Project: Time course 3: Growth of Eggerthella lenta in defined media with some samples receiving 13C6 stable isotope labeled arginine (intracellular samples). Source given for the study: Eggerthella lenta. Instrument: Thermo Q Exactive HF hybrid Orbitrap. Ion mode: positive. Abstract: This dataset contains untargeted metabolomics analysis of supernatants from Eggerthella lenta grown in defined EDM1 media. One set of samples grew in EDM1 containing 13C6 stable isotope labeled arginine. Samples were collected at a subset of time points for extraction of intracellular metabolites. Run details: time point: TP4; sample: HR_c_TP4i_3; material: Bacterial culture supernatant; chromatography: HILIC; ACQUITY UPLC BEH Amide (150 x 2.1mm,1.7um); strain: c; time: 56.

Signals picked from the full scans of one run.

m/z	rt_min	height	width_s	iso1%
196.152	6.98	4.5e4	3	-
70.065	6.99	2.9e5	16	-
176.092	6.99	7.4e4	3	-
60.064	6.99	6.6e4	8	-
184.181	7.00	6.1e4	3	-
353.944	7.00	5.9e4	7	-
214.977	7.01	7.4e4	8	-
200.164	7.01	4.5e4	12	-
174.896	7.01	4.5e4	10	-
352.817	7.02	4.9e4	6	-
197.168	7.03	5.9e4	12	-
88.076	7.04	1.7e5	2	-
214.116	7.05	1.1e5	10	-
139.915	7.05	7.3e4	12	-
268.855	7.05	6.5e4	7	-
260.151	7.05	4.8e4	31	-
214.150	7.06	1.6e5	5	-
73.076	7.06	1.3e5	10	-
197.168	7.06	5.8e4	11	-
196.119	7.06	4.6e4	33	-
118.069	7.06	3.8e4	3	-
182.191	7.06	3.8e4	30	-
95.049	7.07	1.7e5	25	-
214.119	7.07	9.3e4	19	-
216.073	7.07	3.7e4	9	-
60.045	7.08	2.2e5	8	-
88.076	7.08	1.9e5	12	-
198.177	7.08	1.6e5	13	-
214.972	7.08	1.2e5	6	-
229.155	7.08	5.7e4	5	-
119.086	7.08	5.2e4	10	-
343.212	7.08	3.7e4	9	-
196.159	7.10	1.2e5	42	-
231.103	7.10	5.8e4	8	-
207.142	7.11	1.4e5	4	-
74.094	7.11	4.9e4	8	-
113.107	7.12	2.8e5	7	5
283.998	7.12	5.2e4	5	-
69.070	7.13	3.6e5	4	6
232.027	7.13	3.5e5	5	-
